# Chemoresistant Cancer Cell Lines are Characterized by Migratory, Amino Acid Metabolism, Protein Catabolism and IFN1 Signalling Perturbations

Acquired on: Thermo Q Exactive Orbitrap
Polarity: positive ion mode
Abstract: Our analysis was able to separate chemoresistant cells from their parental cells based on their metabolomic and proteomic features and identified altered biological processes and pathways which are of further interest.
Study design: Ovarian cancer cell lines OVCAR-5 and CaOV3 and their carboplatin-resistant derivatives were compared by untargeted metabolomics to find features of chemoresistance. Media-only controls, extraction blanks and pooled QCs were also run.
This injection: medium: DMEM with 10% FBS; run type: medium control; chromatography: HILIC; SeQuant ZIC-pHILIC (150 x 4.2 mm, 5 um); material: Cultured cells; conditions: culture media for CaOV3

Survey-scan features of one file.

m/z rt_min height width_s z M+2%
146.9961 19.17 8.7e5 18 - -
146.9997 19.18 7.9e5 24 - -
146.9642 19.18 5.4e5 16 - -
144.9627 19.20 1.8e6 14 - -
145.0049 19.20 1.2e6 14 - -
315.1520 19.21 2.3e6 16 - -
146.9924 19.21 1.2e6 134 - -
145.0012 19.23 1.8e6 17 - -
100.1121 19.23 6.7e5 16 - -
238.9146 19.24 9.0e5 97 - -
701.4929 19.24 7.8e5 14 - -
351.2500 19.33 1.8e6 49 - -
475.3257 19.37 1.4e6 77 - -
106.0864 19.37 1.3e6 149 - -
104.1071 19.38 2.3e6 20 - -
203.0527 19.38 4.8e5 66 - -
600.4047 19.44 6.8e5 48 - -
211.9130 19.44 5.4e5 101 - -
232.1905 19.44 4.6e5 30 - -
100.1121 19.46 6.7e5 17 - -
145.0008 19.50 2.2e6 6 - -
144.9666 19.50 1.3e6 20 - -
146.9636 19.50 5.4e5 12 - -
145.0049 19.55 1.6e6 6 - -
147.0029 19.55 7.2e5 12 - -
144.9726 19.58 1.8e6 6 - -
146.9682 19.58 7.9e5 4 - -
146.9568 19.59 5.4e5 33 - -
144.9593 19.61 1.2e6 7 - -
142.9479 19.63 7.0e5 52 - -
164.9299 19.63 5.1e5 45 - -
599.4014 19.64 1.4e6 253 - -
144.9337 19.64 6.3e5 7 - -
349.2644 19.67 1.5e6 52 - -
351.7514 19.70 7.0e5 9 - -
128.9535 19.73 1.4e6 85 - -
413.2884 19.75 6.6e5 58 - -
146.9645 19.75 4.8e5 5 - -
144.9612 19.79 1.8e6 9 - -
146.9591 19.79 7.0e5 11 - -
146.9964 19.79 6.0e5 13 - -
340.1830 19.79 4.5e5 8 - -
374.2364 19.82 2.5e6 350 - -
144.9374 19.82 7.1e5 11 - -
100.1122 19.82 5.4e5 29 - -
462.3505 19.82 4.9e5 13 - -
158.1652 19.86 5.3e5 160 - -
145.0010 19.87 1.3e6 26 - -
146.9994 19.87 5.8e5 16 - -
144.9667 19.89 1.2e6 19 - -
146.9681 19.89 7.8e5 80 - -
146.9645 19.89 4.9e5 9 - -
387.2485 19.93 9.3e5 65 - -
418.2909 19.93 4.6e5 49 - -
340.2168 19.95 7.2e5 242 - -
227.6771 19.98 8.3e5 19 - -
97.9914 19.99 1.2e6 94 - -
144.9591 20.05 1.0e6 14 - -
104.1071 20.10 2.2e6 27 - -
144.9631 20.10 1.0e6 6 - -
123.9644 20.12 2.6e6 328 - -
144.9352 20.12 6.9e5 40 - -
331.7555 20.15 7.4e5 46 - -
145.0267 20.15 7.3e5 19 - -
120.9823 20.16 6.8e5 123 - -
144.9726 20.19 1.6e6 37 - -
146.9599 20.21 5.5e5 12 - -
145.0055 20.22 7.2e5 9 - -
144.9380 20.24 6.2e5 12 - -
100.1119 20.25 4.6e5 10 - -
340.3024 20.27 5.6e5 14 - -
89.1074 20.28 7.8e5 140 - -
147.0004 20.32 6.8e5 7 - -
162.9290 20.32 4.9e5 47 - -
176.1477 20.39 5.5e5 12 - -
144.9629 20.47 1.5e6 6 - -
145.0048 20.47 1.2e6 23 - -
147.0036 20.47 5.2e5 26 - -
145.0290 20.52 5.4e5 24 - -
146.9630 20.52 4.7e5 13 - -
97.9914 20.64 1.2e6 53 - -
166.9802 20.64 9.1e5 143 - -
205.1548 20.65 1.1e6 14 - -
104.1071 20.68 2.5e6 27 1 -
145.0016 20.70 1.3e6 13 - -
144.9726 20.70 1.2e6 49 - -
144.9584 20.70 9.2e5 9 - -
147.0003 20.70 6.5e5 10 - -
144.9663 20.75 7.9e5 15 - -
164.9815 20.76 1.3e6 235 - -
123.0404 20.79 4.7e5 113 - -
147.1125 20.89 5.5e5 14 - -
130.0862 20.90 5.3e5 20 - -
162.9845 20.92 2.2e6 244 - -
144.9979 21.06 8.5e5 7 - -
146.9605 21.06 4.8e5 7 - -
97.9914 21.09 1.1e6 16 - -
133.1053 21.10 7.9e5 20 - -
191.1389 21.10 6.1e5 10 - -
145.0017 21.12 1.0e6 24 - -
133.1148 21.12 9.3e5 8 - -
116.0897 21.12 8.5e5 14 - -
174.1237 21.12 6.7e5 15 - -
135.1014 21.12 5.1e5 13 - -
134.0944 21.13 9.4e5 12 - -
177.0611 21.13 8.4e5 15 - -
133.0828 21.13 5.7e5 11 - -
144.9585 21.13 5.2e5 5 - -
177.0870 21.15 3.1e6 12 - -
236.0369 21.15 5.3e5 14 - -
265.1868 21.16 3.3e6 8 1 -
155.0791 21.16 3.0e6 15 - -
344.1847 21.16 3.0e6 12 1 -
246.1810 21.16 1.6e6 10 1 -
308.2179 21.16 7.2e5 21 - -
146.1652 21.18 2.9e6 31 1 -
145.0055 21.20 6.0e5 4 - -
133.1110 21.23 4.5e5 16 - -
144.9591 21.26 6.2e5 6 - -
97.9914 21.32 1.2e6 14 - -
144.9977 21.37 6.8e5 20 - -
144.9607 21.40 6.0e5 8 - -
144.9726 21.49 8.0e5 32 - -
144.9665 21.51 5.1e5 17 - -
141.1135 21.54 1.5e6 106 - -
142.9480 21.54 6.4e5 33 - -
97.9914 21.60 1.1e6 4 - -
218.9843 21.63 5.1e5 33 - -
145.0050 21.66 4.9e5 12 - -
97.9915 21.74 1.0e6 19 - -
189.1345 21.77 6.4e5 18 - -
144.9621 21.77 6.3e5 16 - -
147.0934 21.79 5.5e5 16 - -
148.1100 21.84 9.4e5 14 - -
147.1005 21.85 7.5e5 15 - -
226.0863 21.85 5.0e5 17 - -
155.1270 21.87 3.0e6 15 - -
191.1027 21.87 2.2e6 15 - -
129.1023 21.87 1.4e6 13 - -
250.0521 21.87 5.4e5 22 - -
137.1034 21.87 5.1e5 13 - -
293.2180 21.88 2.0e6 10 1 -
169.0947 21.90 3.4e6 17 1 -
191.0769 21.91 6.0e5 20 - -
97.9914 22.32 9.9e5 9 - -
142.9481 22.32 5.1e5 56 - -
97.9914 22.39 8.9e5 5 - -
97.9915 22.59 9.9e5 10 - -
218.9843 22.64 5.4e5 59 - -
175.1444 22.89 1.1e6 5 - -
175.0890 22.89 6.5e5 7 - -
175.0619 22.97 8.9e5 7 - -
175.0857 22.98 7.3e5 7 - -
295.0777 23.00 4.6e5 34 - -
146.1651 23.04 9.2e5 44 - -
254.0921 23.06 8.1e5 27 - -
175.1837 23.08 1.1e6 7 - -
212.1161 23.08 4.6e5 8 - -
104.0706 23.09 4.6e5 15 - -
116.0707 23.11 2.5e6 31 - -
97.9915 23.11 1.3e6 53 - -
112.0870 23.11 5.0e5 40 - -
157.1086 23.11 4.9e5 20 - -
276.7278 23.11 4.8e5 10 - -
387.2093 23.12 1.1e6 30 - -
87.0790 23.12 4.9e5 10 - -
130.0975 23.14 3.0e6 27 - -
197.1009 23.14 2.9e6 28 - -
175.0625 23.14 1.0e6 7 - -
523.3421 23.14 8.4e5 16 - -
411.1434 23.14 7.2e5 19 - -
175.0934 23.15 3.3e6 7 - -
175.1395 23.15 2.5e6 12 - -
371.2121 23.15 1.2e6 22 1 -
173.9524 23.18 5.3e5 22 - -
177.1236 23.20 2.9e6 24 - -
175.1761 23.20 1.2e6 10 - -
175.0854 23.20 8.7e5 8 - -
175.0809 23.21 6.3e5 18 - -
237.0409 23.21 4.8e5 18 - -
278.0590 23.23 4.9e5 30 - -
235.0984 23.23 4.5e5 24 - -
175.0892 23.35 1.5e6 7 - -
175.0619 23.40 5.8e5 9 - -
144.9703 23.43 4.9e5 153 - -
212.1120 23.63 4.6e5 101 - -
189.1346 23.67 2.8e6 28 - -
144.9941 23.78 5.3e5 108 - -
119.0397 23.86 5.8e5 194 - -
97.9915 24.19 9.3e5 8 - -
97.9915 24.87 1.0e6 26 - -
97.9915 24.94 9.9e5 10 - -
104.0707 24.94 5.1e5 167 - -
97.9914 25.23 9.4e5 6 - -
97.9915 25.40 8.9e5 9 - -
97.9915 25.52 9.2e5 9 - -
125.9536 25.55 9.5e5 442 - -
212.1290 25.56 5.3e5 5 - -
97.9914 25.69 8.5e5 6 - -
121.9581 25.77 2.4e6 450 - -
97.9915 25.88 9.3e5 7 - -
120.9823 25.95 6.1e5 161 - -
123.9549 25.99 1.4e6 243 - -
97.9915 26.23 9.7e5 10 - -
212.1121 26.28 4.6e5 78 - -
203.1641 26.34 7.2e5 179 - -
97.9915 26.38 9.8e5 16 - -
138.9846 26.46 6.1e5 128 - -
212.1279 26.46 5.4e5 6 - -
212.0872 26.66 1.7e6 14 - -
97.9915 26.66 9.6e5 11 - -
97.9915 26.85 9.5e5 7 - -
234.0770 26.93 1.4e6 214 - -
220.1906 26.98 1.3e6 189 - -
165.0548 26.98 7.6e5 8 - -
196.9545 26.98 6.4e5 4 - -
221.1169 26.98 4.5e5 9 - -
209.9149 27.00 1.8e6 8 - -
211.9131 27.00 1.8e6 8 - -
300.8458 27.00 1.6e6 7 - -
298.8473 27.00 1.2e6 7 - -
283.8177 27.00 1.0e6 11 - -
274.9317 27.00 8.6e5 4 - -
104.0707 27.00 8.6e5 10 - -
214.8949 27.00 7.0e5 8 - -
183.0654 27.00 6.8e5 8 - -
302.8440 27.00 5.9e5 6 - -
595.6402 27.00 5.6e5 7 - -
391.7764 27.00 5.6e5 7 - -
299.8313 27.00 5.4e5 7 - -
387.7798 27.00 4.6e5 7 - -
210.8990 27.01 3.2e6 9 - -
212.8970 27.01 2.8e6 9 - -
502.7112 27.01 2.6e6 8 - -
504.7096 27.01 2.1e6 10 1 41
189.8811 27.01 1.8e6 8 - -
194.8859 27.01 1.7e6 12 - -
269.9761 27.01 1.4e6 5 - -
234.9188 27.01 1.4e6 10 - -
500.7129 27.01 1.1e6 8 - -
312.2168 27.01 1.0e6 8 1 -
161.0962 27.01 9.9e5 11 1 -
593.6417 27.01 9.2e5 7 - -
389.7781 27.01 8.2e5 7 - -
167.1430 27.01 5.6e5 151 - -
285.8158 27.01 5.2e5 8 - -
196.8841 27.01 4.8e5 9 - -
219.8991 27.03 2.7e6 9 1 84
171.1129 27.03 2.5e6 20 1 -
192.8876 27.03 1.8e6 13 - -
236.9171 27.03 1.4e6 11 - -
310.8300 27.03 1.2e6 11 - -
325.8486 27.03 1.1e6 8 - -
185.1537 27.03 9.1e5 189 - -
308.8319 27.03 8.8e5 9 - -
323.8505 27.03 8.1e5 8 - -
243.1956 27.03 7.5e5 7 - -
281.8201 27.03 7.4e5 10 - -
223.8955 27.03 6.3e5 8 - -
187.8829 27.04 1.9e6 9 - -
301.8296 27.04 7.7e5 8 - -
103.0867 27.04 5.6e5 6 - -
274.2378 27.04 5.5e5 7 - -
89.9400 27.04 5.3e5 10 - -
257.1516 27.06 8.7e5 45 - -
257.2108 27.06 8.5e5 8 - -
591.6437 27.06 8.3e5 9 - -
312.8278 27.06 5.6e5 9 - -
399.7632 27.06 5.1e5 10 - -
102.0551 27.06 4.8e5 45 - -
176.9616 27.07 1.4e6 9 - -
349.7663 27.07 1.3e6 12 - -
194.1176 27.07 1.2e6 31 - -
391.9602 27.07 1.1e6 6 1 -
312.9867 27.07 8.5e5 5 - -
120.0808 27.07 6.8e5 11 - -
168.0691 27.07 6.0e5 7 - -
311.9450 27.07 5.9e5 6 - -
136.0757 27.07 5.2e5 218 - -
330.2638 27.07 5.2e5 8 - -
314.9827 27.07 5.1e5 5 - -
313.9832 27.09 3.0e6 5 - -
346.9818 27.09 8.6e5 7 - -
233.9673 27.09 7.3e5 8 - -
349.2645 27.12 3.3e6 14 1 -
174.0009 27.12 8.0e5 10 - -
194.0847 27.12 7.2e5 10 - -
331.7554 27.15 8.6e5 25 - -
249.1847 27.15 7.2e5 16 - -
149.0232 27.17 1.9e6 7 - -
278.2117 27.17 1.6e6 27 - -
340.2249 27.17 1.1e6 6 - -
271.2266 27.17 1.1e6 17 - -
294.2064 27.17 9.7e5 33 - -
199.1693 27.17 7.9e5 13 - -
343.3051 27.17 6.8e5 14 - -
447.9140 27.17 6.1e5 5 - -
121.0189 27.17 5.8e5 9 - -
362.7886 27.17 4.9e5 6 - -
316.2845 27.18 2.1e6 18 1 -
197.0169 27.18 6.3e5 12 - -
253.1911 27.18 4.6e5 6 - -
158.1540 27.20 2.5e6 28 - -
329.0051 27.20 1.6e6 22 - -
343.1538 27.20 9.2e5 6 - -
331.0017 27.20 5.1e5 12 - -
324.8258 27.20 5.1e5 7 - -
145.0186 27.21 5.6e5 6 - -
143.0396 27.23 1.8e6 22 - -
119.0396 27.23 1.3e6 24 - -
295.2378 27.23 8.9e5 19 - -
144.9763 27.23 6.1e5 10 - -
370.2332 27.24 8.0e5 8 - -
195.1226 27.24 7.0e5 31 - -
414.7816 27.24 7.0e5 9 - -
336.1804 27.24 6.3e5 8 - -
460.2930 27.24 5.4e5 9 - -
239.1277 27.26 3.0e6 25 - -
340.3024 27.26 1.8e6 16 - -
353.2067 27.26 1.2e6 25 - -
416.2669 27.26 9.0e5 32 - -
410.3369 27.26 7.4e5 9 - -
313.1757 27.26 6.8e5 7 - -
97.6839 27.26 6.6e5 45 - -
454.8469 27.26 6.1e5 7 - -
238.1432 27.26 5.6e5 7 - -
192.1383 27.27 8.7e5 18 - -
260.1857 27.27 7.9e5 13 - -
308.2798 27.27 6.2e5 10 - -
232.1906 27.29 3.2e6 27 1 -
453.2575 27.29 1.4e6 8 - -
304.2481 27.29 1.1e6 21 - -
212.1645 27.29 8.3e5 24 - -
100.1090 27.29 7.8e5 10 - -
619.4787 27.29 7.2e5 9 - -
227.2656 27.29 7.0e5 8 - -
147.9837 27.29 5.9e5 8 - -
183.0782 27.29 5.4e5 8 - -
327.0081 27.30 1.8e6 29 - -
155.1179 27.30 9.1e5 27 - -
224.1280 27.30 6.8e5 5 - -
401.2470 27.32 1.2e6 21 - -
196.1696 27.32 8.3e5 18 - -
163.1328 27.32 7.6e5 25 - -
258.2426 27.32 6.7e5 16 - -
129.1023 27.32 5.5e5 10 - -
453.4101 27.33 3.0e6 9 - -
227.1990 27.33 1.8e6 42 - -
497.3377 27.33 1.1e6 29 - -
456.3525 27.35 3.0e6 32 - -
289.2567 27.35 1.8e6 26 - -
249.2059 27.35 1.3e6 20 - -
223.0965 27.35 8.9e5 18 - -
191.1642 27.35 7.3e5 6 - -
92.0584 27.35 5.5e5 10 - -
163.0755 27.36 1.6e6 27 - -
683.5224 27.36 8.6e5 8 - -
352.3056 27.36 8.5e5 15 - -
265.1039 27.36 7.9e5 30 - -
352.2376 27.36 6.5e5 13 - -
360.1804 27.38 1.3e6 25 - -
215.1754 27.38 1.3e6 25 - -
905.6778 27.38 7.5e5 17 - -
117.5913 27.38 7.0e5 35 - -
209.1551 27.38 6.3e5 16 - -
394.3136 27.38 6.1e5 18 - -
183.0783 27.38 5.3e5 6 - -
453.2771 27.39 3.2e6 36 - -
276.7276 27.39 2.3e6 50 - -
260.2218 27.39 1.7e6 31 - -
473.3785 27.39 1.4e6 18 - -
476.3288 27.39 1.2e6 41 - -
105.9538 27.39 7.4e5 10 - -
144.1382 27.39 6.8e5 11 - -
699.5450 27.41 1.4e6 20 - -
151.0968 27.41 4.8e5 6 - -
393.3111 27.42 2.1e6 30 - -
331.2019 27.42 1.1e6 25 - -
266.2326 27.42 1.1e6 23 - -
210.1681 27.42 5.7e5 8 - -
453.2387 27.44 1.7e6 5 - -
114.0914 27.44 1.4e6 38 - -
172.1332 27.44 1.2e6 24 - -
227.1385 27.44 1.2e6 13 - -
227.2056 27.44 1.1e6 8 - -
229.1816 27.45 3.3e6 37 - -
453.5887 27.45 9.7e5 10 - -
138.0913 27.45 8.7e5 30 - -
370.2334 27.45 7.7e5 8 - -
308.2795 27.45 6.8e5 5 - -
316.1083 27.45 6.0e5 6 - -
209.1647 27.47 2.6e6 29 - -
169.8763 27.47 7.2e5 38 - -
253.1794 27.47 5.7e5 22 - -
222.1852 27.50 1.8e6 25 - -
725.5717 27.50 1.7e6 18 - -
113.5855 27.50 5.5e5 7 - -
147.9839 27.50 4.9e5 5 - -
113.3347 27.51 2.2e6 35 - -
454.8481 27.51 1.6e6 16 - -
